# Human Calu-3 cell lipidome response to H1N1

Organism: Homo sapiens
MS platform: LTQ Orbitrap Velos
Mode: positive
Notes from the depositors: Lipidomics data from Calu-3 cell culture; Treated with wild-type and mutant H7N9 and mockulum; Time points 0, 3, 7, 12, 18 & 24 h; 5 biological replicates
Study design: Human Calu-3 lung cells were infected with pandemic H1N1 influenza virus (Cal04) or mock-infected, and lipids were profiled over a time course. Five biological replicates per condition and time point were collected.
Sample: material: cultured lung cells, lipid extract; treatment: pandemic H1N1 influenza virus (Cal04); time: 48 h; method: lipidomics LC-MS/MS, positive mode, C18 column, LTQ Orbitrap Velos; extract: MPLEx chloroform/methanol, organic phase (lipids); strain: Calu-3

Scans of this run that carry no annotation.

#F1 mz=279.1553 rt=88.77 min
147.1766 9
149.0539 8
152.0938 5
162.1427 20
167.0527 22
169.1210 7
173.8782 4
191.2231 9
205.1137 79
209.2501 9
217.2552 6
219.0949 41
219.9064 6
221.1716 6
223.2847 9
233.1730 17
234.0760 10
237.1904 13
243.1658 12
250.2194 5
261.1910 100
262.1197 7

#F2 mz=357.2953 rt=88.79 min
115.0373 24
133.0552 17
185.1189 4
227.1037 10
245.0984 100
247.2731 4
251.2015 5
259.0787 5
267.2078 7
269.1740 8
271.8271 5
283.1660 15
296.9843 40
299.0941 11
313.2467 8
314.2676 6
315.2417 7
316.1728 5
329.1293 7
339.2764 83
340.1875 11
348.8213 8

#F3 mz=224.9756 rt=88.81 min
97.1264 13
109.9828 7
111.1444 4
126.0232 5
128.0459 11
137.0391 19
142.9582 6
151.1006 15
161.1299 7
164.0391 22
165.1394 5
166.1378 16
166.9700 12
168.0414 15
176.8646 5
178.9220 50
183.0472 28
184.0551 5
189.1936 6
197.1141 13
207.1728 100
208.0741 24

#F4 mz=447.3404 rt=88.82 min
95.9594 4
96.0907 3
149.0209 100
188.9421 3
197.0852 3
207.9620 5
223.9716 5
224.9710 5
266.0020 6
395.1816 3
395.2975 4
429.3648 4

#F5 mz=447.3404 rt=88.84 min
141.0210 65
141.9054 2
149.0288 5
197.1484 2
287.2226 3
289.1052 100
307.1482 36
359.2960 2
375.4017 2
387.0887 11
388.0440 2
389.0089 5
390.1862 2
401.4186 2
403.9564 3
405.1960 2
411.4389 2
412.3746 3
429.2981 20
430.3920 8
431.2499 2
438.9439 2

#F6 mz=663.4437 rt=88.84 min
439.1964 13
495.2580 100
551.3193 72
607.3807 20
663.4476 2

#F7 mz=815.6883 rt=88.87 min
184.0255 100
251.1594 9
449.4597 9
469.2678 9
489.0604 8
518.5289 10
523.6139 8
551.7714 9
559.4622 45
616.1919 9
643.5688 8
670.2723 7
727.8811 12
730.5040 10
755.5795 35
756.7126 50
757.3502 34
758.5259 11
772.5490 27
796.8743 8
797.8105 67
798.6033 32

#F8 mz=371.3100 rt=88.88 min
95.0837 4
101.0581 29
104.9909 17
106.0848 10
107.8833 4
111.0425 54
116.9663 25
129.0526 51
133.0836 15
135.0788 4
147.0632 10
195.0327 100
207.9652 4
222.9721 5
224.9762 4
268.2593 15
268.9444 4
285.0052 13
285.9015 10
328.8952 4
329.0799 5
355.0656 9

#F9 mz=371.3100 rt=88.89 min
111.0722 3
129.0021 18
133.1063 3
147.0925 23
223.1948 1
239.1131 2
241.0938 28
259.1435 100
268.2955 8
283.1895 2
289.0410 3
308.2318 2
311.2158 7
313.0265 3
314.0565 5
327.2068 3
328.9908 8
335.2161 4
353.1899 16
354.2518 10
355.0427 30
355.6916 2

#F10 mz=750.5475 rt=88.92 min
95.0841 2
109.0990 2
119.0846 2
133.0846 1
146.9799 2
184.0705 100
185.0738 20
186.0751 8
209.2489 2
314.9005 3
315.8968 3
316.8987 4
333.2361 2
361.2665 3
387.2812 5
398.9888 13
399.9894 15
400.9912 26
432.5275 2
561.2449 2
688.8171 2
692.9017 2

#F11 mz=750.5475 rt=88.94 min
184.0665 58
185.1230 13
361.3868 14
364.3426 49
387.3420 19
390.3047 49
537.6718 8
541.4351 7
561.5393 9
665.3279 12
689.5043 10
690.2679 26
691.1104 8
691.9626 68
693.0419 49
706.5659 9
707.6199 19
714.5028 14
715.5349 11
731.7815 9
732.6082 100
733.7240 37

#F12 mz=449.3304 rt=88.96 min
109.0997 15
137.9980 28
150.0244 32
153.0707 14
179.0235 57
207.9697 32
222.9688 16
224.9753 100
227.9956 14
249.9682 19
264.9808 33
265.9833 20
266.0026 28
266.9826 83
286.3341 15
304.9404 50
337.2123 16
431.4239 21

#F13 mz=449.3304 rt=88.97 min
140.9715 15
149.0555 5
179.0241 10
235.1883 8
261.1756 9
290.2202 13
291.2581 12
360.1419 6
375.1602 12
389.0900 49
390.1157 17
391.0399 49
392.2141 9
393.3011 9
403.3098 7
405.3053 11
406.0782 6
406.9399 20
413.4097 9
419.1529 6
431.2229 100
432.1514 17

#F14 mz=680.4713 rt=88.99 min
492.2516 5
493.5290 7
503.3719 7
537.3210 5
577.3795 6
584.3639 9
595.2784 12
603.3889 6
608.3600 8
620.2578 43
621.9358 20
623.3362 16
624.3581 27
637.5521 7
639.2194 6
642.8160 5
643.5713 6
644.3181 6
645.4164 13
648.2360 5
662.3639 86
663.4449 100

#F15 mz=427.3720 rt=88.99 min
95.0843 4
101.0583 43
104.9912 4
109.0996 4
111.0424 100
129.0528 64
139.1089 3
147.0621 6
181.0822 3
185.1144 8
207.9641 3
234.1103 6
244.9508 3
269.2037 4
300.9489 5
301.1386 3
312.9158 6
324.0153 3
324.3186 3
353.1890 5
367.1659 3
369.2180 3

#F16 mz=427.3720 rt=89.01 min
111.0075 5
128.9810 12
141.1098 2
181.1473 2
185.0823 4
203.1046 2
237.1234 2
269.1081 100
287.2518 27
297.2278 3
315.1994 8
339.2416 2
343.0645 2
353.1557 2
367.0023 15
368.0284 2
368.9649 3
370.0315 1
385.1660 3
391.2661 2
409.3329 16
410.3423 10

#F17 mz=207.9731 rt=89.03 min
96.1147 23
107.9955 6
122.1652 11
137.1307 19
151.0815 46
164.0239 61
164.9301 5
166.8851 10
180.1013 12
189.1880 19
190.1788 70
191.0626 100

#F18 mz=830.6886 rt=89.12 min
183.9954 100
185.0311 2
453.3221 2
508.3794 2
559.6961 2
573.4978 3
574.6125 5
575.4637 2
590.7384 5
689.8890 2
742.4844 2
770.5256 2
772.6185 3
777.4453 2
782.5084 2
784.8833 2
786.6046 2
787.8762 3
794.5492 3
798.6246 3
812.7114 8
813.5485 7

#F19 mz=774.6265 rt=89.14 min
184.0247 100
414.1904 3
480.2888 5
504.3438 2
551.8547 3
560.2925 3
567.5259 3
586.3173 3
602.3850 3
651.8542 7
652.5845 3
686.7319 3
700.7986 3
712.8234 4
714.1005 6
715.0369 7
729.4408 6
731.7120 26
732.6024 3
736.2773 5
756.4706 13
757.4983 17

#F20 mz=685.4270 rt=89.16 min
342.1927 7
355.0197 26
356.1525 11
429.0958 74
430.0962 100
468.1081 20
509.2593 7
565.4943 12
600.3564 7
611.2656 10
624.6072 8
625.3665 35
627.0734 23
627.8042 16
643.7678 8
645.1172 7
649.4422 13
650.5535 11
667.4045 90
668.5394 32
676.1798 13
677.1297 8

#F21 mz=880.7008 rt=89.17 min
97.0997 2
124.9981 3
146.9794 41
184.0703 100
205.9620 1
207.9653 1
462.2256 1
579.5303 1
675.6538 25
697.6342 16
821.6248 47
880.7133 6

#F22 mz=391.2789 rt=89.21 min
113.1149 29
148.9339 81
149.8137 1
166.9617 14
261.1455 21
278.0047 3
279.0962 100
331.0622 5
332.9561 2
347.3492 2
348.0176 1
373.2254 10
374.0005 3

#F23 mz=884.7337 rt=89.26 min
184.0217 100
185.1540 4
397.0840 3
442.4908 2
601.4530 4
602.4781 4
603.5816 3
616.5432 4
618.6716 5
628.4814 3
743.9670 3
772.9352 2
797.6261 4
799.6251 5
806.8547 3
824.7847 8
826.4075 8
827.0714 4
840.7330 3
866.8588 14
867.6536 13
876.2020 5

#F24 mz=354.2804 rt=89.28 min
103.0820 100
163.0904 3
169.1320 3
175.0258 78
211.0922 3
222.1437 2
246.0946 2
252.1586 3
266.9520 3
276.1545 3
277.3247 3
291.0005 4
294.1416 19
295.1205 5
296.1086 5
297.1897 2
308.1795 3
312.3100 2
318.1419 5
319.3014 3
336.1917 39
337.2282 67

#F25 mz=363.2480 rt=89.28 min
95.0843 7
109.0995 7
123.1153 7
133.0848 8
149.0211 44
206.9607 6
207.9668 7
220.9440 35
222.9737 14
223.9773 8
224.9754 9
242.9412 100
251.0426 21
262.9901 46
264.9953 20
266.0016 9
266.9975 76
302.9729 23
305.0370 81
307.1041 10
320.9650 6
345.2150 9

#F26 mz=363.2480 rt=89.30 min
149.0188 25
195.1476 6
209.1612 3
225.2099 5
247.0477 100
265.1194 14
275.1947 7
299.3235 3
301.3049 4
302.9759 55
304.1036 8
305.0786 36
307.1359 7
317.2368 3
319.2131 9
321.2149 5
322.1791 5
327.0904 3
328.2251 3
331.2764 6
345.2468 42
346.2139 15

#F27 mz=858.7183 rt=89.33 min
184.0161 100
184.9686 4
508.4851 1
532.0327 3
594.2705 2
601.6025 1
675.7634 2
706.5267 1
717.8295 1
774.7035 1
798.6710 3
800.0118 3
800.8417 2
815.5743 1
822.4609 1
840.5709 9
841.6399 7

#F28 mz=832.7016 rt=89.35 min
183.9806 100
185.0016 7
492.2002 4
542.5547 3
576.8750 6
594.5634 8
640.1454 4
649.9225 3
705.7534 4
706.7372 5
744.4836 9
745.6343 4
747.5743 10
772.7078 8
773.7133 5
788.5306 4
789.5132 7
791.6841 4
814.3975 14
815.0570 8
815.8894 9
819.4536 3

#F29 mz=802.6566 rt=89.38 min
184.0841 100
184.7944 5
281.8739 3
405.3725 3
446.3609 4
456.3390 5
488.0289 5
566.6630 3
661.7000 3
668.3624 4
684.4320 2
714.4954 5
716.9056 3
723.4037 4
742.6849 8
744.6678 3
759.7021 11
761.0131 3
784.3551 13
785.3789 16
786.1095 3
793.0980 4

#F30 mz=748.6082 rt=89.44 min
183.9977 100
185.1063 10
364.2911 16
389.1001 4
563.6035 15
607.6410 10
630.4791 3
663.2367 5
666.3234 5
672.5323 4
677.7883 4
685.0327 3
688.1288 6
689.2438 12
690.4082 11
691.1241 6
704.3868 9
705.4124 8
713.1022 5
716.6985 5
730.6653 36
731.7864 16

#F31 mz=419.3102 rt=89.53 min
93.0688 6
95.0841 7
109.0995 8
117.0682 15
134.9014 4
135.0787 24
135.1157 7
137.1297 7
149.0210 100
149.1302 6
205.9579 10
207.9715 11
222.9711 15
269.0191 5
275.9691 19
318.9624 15
360.8336 69
361.1650 9
387.6669 5

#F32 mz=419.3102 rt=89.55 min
127.0721 48
149.0325 12
261.1146 2
265.0722 3
275.0808 100
289.3037 4
293.1668 28
297.2382 4
345.3942 3
357.1498 2
359.0559 20
360.0341 6
361.1782 9
377.1818 3
378.3280 4
383.2943 5
384.2397 3
391.3369 3
401.2612 30
402.1658 16
403.1514 3
410.4103 3

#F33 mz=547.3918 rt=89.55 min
100.1109 2
104.9527 2
109.0997 2
121.0629 2
121.0992 2
123.1157 2
133.0838 13
134.0891 2
165.0884 3
179.0232 3
193.0098 13
205.9575 2
248.2057 2
263.0144 9
265.0168 1
291.2286 3
292.2299 4
305.1335 100
452.8586 1
461.1886 1
467.2174 3
496.2936 2

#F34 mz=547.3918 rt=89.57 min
177.1259 2
193.0242 2
262.8655 2
295.1287 3
305.1181 100
323.1540 17
361.2895 2
365.1317 2
417.2622 7
433.8111 2
435.2782 54
448.1422 3
459.3424 4
462.1457 2
463.3147 2
487.2445 12
488.1928 3
489.2297 6
528.5978 2
529.5413 28
530.3743 48
539.0452 4

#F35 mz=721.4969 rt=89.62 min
184.0980 100
185.0631 15
385.4374 6
389.1672 7
424.1065 5
469.3618 7
479.3411 5
483.3501 6
533.4595 7
595.4222 13
635.8759 8
639.1116 6
659.5383 7
660.5839 5
661.4412 35
663.1702 27
664.1042 5
677.0458 9
685.5205 9
702.8022 15
703.5619 57
704.5847 20

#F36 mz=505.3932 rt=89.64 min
221.1609 5
293.6805 6
318.9090 9
335.1928 6
384.3399 6
420.0315 14
423.0629 6
429.3929 9
435.5194 6
445.2549 34
446.1621 10
447.0671 34
448.3447 10
459.4916 6
461.4848 10
462.1096 6
463.3496 7
469.4871 19
487.3870 100
488.3368 44
496.6594 21
497.3875 7

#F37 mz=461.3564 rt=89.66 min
95.0843 9
97.0998 5
109.0999 8
121.0992 4
122.8411 3
123.1152 4
135.0776 4
137.9979 12
144.1418 3
149.0211 31
154.2038 3
179.0238 6
205.9704 6
212.8672 3
222.9729 100
223.9745 41
224.9759 25
288.2653 3
316.8940 4
341.9010 3
453.8720 3
459.1852 4

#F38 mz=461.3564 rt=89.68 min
141.1353 31
195.1557 10
271.1680 12
279.1812 9
289.2635 35
303.2104 14
307.2447 16
315.1701 9
321.1553 24
376.0592 12
387.2277 9
399.1776 8
401.1551 95
402.4822 15
403.2845 71
405.3338 10
419.2187 9
425.5119 11
443.3191 100
444.2473 36
452.4186 44
459.1822 17

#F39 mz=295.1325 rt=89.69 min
95.0842 42
109.0999 57
121.0996 29
123.0786 42
123.1147 37
137.9984 75
149.1301 32
161.9970 33
179.0242 100
193.0280 38
205.9649 34
207.0973 49
207.9729 57
222.9745 47
223.9924 28
224.9755 53
237.0172 34
237.0546 36
250.9870 31
251.9869 40
277.1580 28
277.1986 58

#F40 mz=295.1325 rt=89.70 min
123.1514 5
157.1096 6
177.2230 5
179.0896 4
193.1207 4
207.1868 4
209.1887 4
212.1743 3
217.2172 3
221.1369 6
235.1273 24
236.9994 16
237.9135 4
249.1262 8
251.2928 7
253.2102 8
259.2802 11
263.2541 5
267.2742 7
276.2977 3
277.2162 100
278.1423 15

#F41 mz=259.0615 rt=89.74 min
121.0685 7
131.0623 7
156.9320 6
169.1532 9
170.9315 15
179.1534 7
180.0137 7
185.0968 20
195.9998 6
199.0966 15
201.0249 8
203.1172 10
213.1738 14
215.1397 8
216.0473 16
217.0967 59
227.2418 16
231.2453 10
240.2334 18
241.1766 100
242.1936 28
244.1088 6

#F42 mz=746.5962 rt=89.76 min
184.0514 100
185.1396 2
487.2545 1
547.3651 18
563.5471 3
574.5815 2
603.5890 2
604.6850 1
605.5834 29
660.7446 2
661.3730 2
686.2642 6
687.2944 2
688.2297 3
689.2687 2
702.7587 2
703.6129 6
711.6462 1
714.6766 2
727.8512 6
728.7065 11
729.5684 13

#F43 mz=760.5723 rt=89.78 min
183.9510 100
184.9616 2
281.0199 5
282.0084 2
283.0175 3
430.1353 2
431.1154 2
496.3310 3
503.2083 3
504.3795 6
505.1014 8
547.1774 10
606.6517 2
619.6642 6
675.3167 3
700.3215 6
701.7159 6
702.7883 7
717.8201 2
742.4786 16
743.6276 14
744.5532 3

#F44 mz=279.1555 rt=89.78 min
95.0842 23
107.0840 12
109.0996 21
121.0993 21
123.0786 14
123.1153 13
149.0209 100
182.9891 19
191.1011 12
201.0434 15
205.9707 37
206.9703 17
207.9732 15
208.9819 13
218.9046 21
219.0360 57
222.9721 33
223.9744 13
224.9731 12
236.9986 27
261.1685 19
261.2138 25

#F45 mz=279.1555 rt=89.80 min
116.9929 5
130.1667 3
137.1032 12
141.0925 10
149.0552 32
150.1391 6
159.1649 5
161.0450 5
167.0641 58
182.1743 10
197.0818 4
205.1329 77
218.1628 5
221.0670 15
233.2093 18
237.1360 9
238.1943 19
243.2429 4
250.1381 5
251.1211 5
261.1498 100
262.1891 31

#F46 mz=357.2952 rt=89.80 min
109.0995 15
115.0372 100
116.9664 13
123.0384 9
207.9704 21
209.0688 8
224.9748 22
244.9402 9
256.9439 12
269.1318 9
272.9149 16
273.9715 9
274.9648 18
287.0020 29
290.9219 10
296.9183 9
314.9202 10
315.0069 20
315.1674 10
332.9326 15
339.2679 10
357.2958 12

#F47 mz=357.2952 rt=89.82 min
114.9690 46
133.0517 19
211.1575 8
212.2690 6
217.1582 6
225.1345 8
227.0838 23
241.0150 6
245.1549 71
265.2525 8
269.1031 20
271.9650 6
296.9698 47
298.1214 7
311.3476 13
312.1507 6
315.1561 22
321.1794 8
329.3779 7
339.1108 100
340.1516 33
341.1172 7

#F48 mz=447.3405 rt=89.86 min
106.0204 4
149.0209 100
192.8041 4
207.9634 7
222.9711 6
224.9714 3
230.0323 3
302.9357 4
313.0256 3
376.8483 4

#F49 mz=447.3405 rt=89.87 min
99.1159 8
141.1058 66
189.1761 2
267.1041 2
279.1129 2
287.2164 2
289.0746 100
290.2388 3
303.1783 2
307.1189 26
313.1933 3
321.1996 2
357.3192 2
384.4280 2
387.2310 5
389.1172 7
401.3568 3
403.2353 2
404.2138 1
429.4885 18
430.3566 4
431.2310 4

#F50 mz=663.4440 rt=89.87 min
439.1965 13
495.2583 100
551.3195 70
607.3811 19
663.4456 2

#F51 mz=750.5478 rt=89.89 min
106.8727 2
107.0835 2
108.1044 1
184.0704 100
185.0737 21
186.0746 6
205.9589 2
207.9633 3
246.0147 1
266.2747 2
315.8973 2
316.8968 4
339.2647 1
361.2699 4
363.3118 1
387.2816 4
398.9883 10
399.9906 13
400.9908 27
411.8503 1
440.8837 1
608.5112 1

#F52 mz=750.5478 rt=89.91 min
184.0874 47
185.1310 11
355.0866 10
361.2927 13
364.2828 49
387.3286 27
390.2798 23
467.9275 11
510.2873 11
565.7349 17
581.3271 10
603.5294 12
609.6591 17
665.5487 15
690.1855 64
691.8972 79
692.9338 60
705.7876 14
706.8480 23
707.5604 23
732.4857 100
733.4438 45

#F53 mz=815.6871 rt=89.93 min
184.0417 84
394.3549 9
453.3291 10
537.5984 13
545.6111 21
559.6232 12
573.6046 10
575.3187 9
640.2734 11
681.4269 12
687.6873 13
698.9843 16
701.4330 11
713.4216 11
755.8618 34
756.9420 63
771.8302 11
772.5073 9
779.5828 14
797.7678 100
798.7211 30
806.1293 11

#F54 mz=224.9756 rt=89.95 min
124.1489 3
129.0531 2
147.0052 6
151.1026 6
153.0565 10
155.0626 4
161.1490 5
165.0948 11
168.1033 12
169.0640 7
177.0572 4
178.1550 2
179.2053 14
183.1039 22
184.1711 6
188.9939 15
193.1535 2
196.1496 4
197.1537 2
207.2044 100
208.1222 16
208.9892 3

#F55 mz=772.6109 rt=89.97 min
183.9908 100
483.3907 3
486.1132 4
524.4777 3
532.6044 4
575.1323 4
584.6218 3
658.1273 5
658.9548 3
662.5564 5
670.3967 4
688.4005 6
710.5636 6
712.6953 7
713.7684 15
724.7773 6
726.5962 4
729.5691 16
742.6783 6
754.7905 26
755.6271 5
770.1429 3

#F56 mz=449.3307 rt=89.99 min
97.0803 15
114.0513 18
118.9786 15
137.1296 18
137.9979 23
149.0213 22
158.0151 15
172.8465 16
179.0234 51
206.9630 25
224.9755 100
265.9811 16
266.0018 30
266.9814 85
304.9402 52
424.0832 17
432.1472 16

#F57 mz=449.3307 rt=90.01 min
141.1101 7
169.0921 6
179.0443 6
277.3066 4
278.2096 7
290.0220 8
291.1647 11
309.2847 8
363.9424 8
367.2959 5
386.3299 10
389.1036 45
389.9035 12
391.1065 56
392.0536 14
403.2067 10
404.2386 5
405.4546 23
413.2308 10
431.2726 100
432.2691 23
433.2104 9

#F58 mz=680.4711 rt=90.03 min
479.4339 8
511.9861 9
562.4912 9
568.3884 13
580.6860 12
584.4081 19
592.2955 8
594.6224 14
596.4165 10
598.1236 11
603.3886 16
608.1943 16
620.2376 41
621.1182 27
622.1379 38
623.3275 24
624.4963 72
637.3911 8
638.6219 12
641.2404 9
662.4514 100
663.5073 89

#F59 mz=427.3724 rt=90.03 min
101.0584 45
104.9919 3
111.0425 100
129.0528 70
139.1095 3
147.0630 7
149.1272 3
167.0117 3
179.1048 3
185.1149 9
203.1261 4
205.9608 3
207.9619 7
223.0910 4
234.1093 5
255.1190 3
269.2061 4
295.1486 6
300.9503 7
312.9197 9
353.1902 9
367.2108 3

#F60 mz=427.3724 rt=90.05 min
111.0366 5
128.9880 13
141.1396 1
185.1558 6
267.1421 1
269.1568 100
287.1832 27
295.3261 2
297.2596 2
311.2385 1
315.2545 7
331.2818 2
353.2397 2
367.0546 12
368.0192 2
369.1080 5
369.9670 2
385.3021 2
391.2191 2
409.2461 15
410.3523 11
411.2599 2

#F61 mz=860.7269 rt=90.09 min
184.0821 100
185.0933 25
566.8400 15
575.3229 16
578.2948 18
589.6854 18
591.5691 15
604.0833 21
676.0990 13
772.5009 15
773.9114 13
776.1974 14
800.8844 18
801.9723 39
802.9635 21
809.1033 14
814.2949 17
816.5884 20
824.6241 19
830.4031 28
842.8108 66
843.6393 69
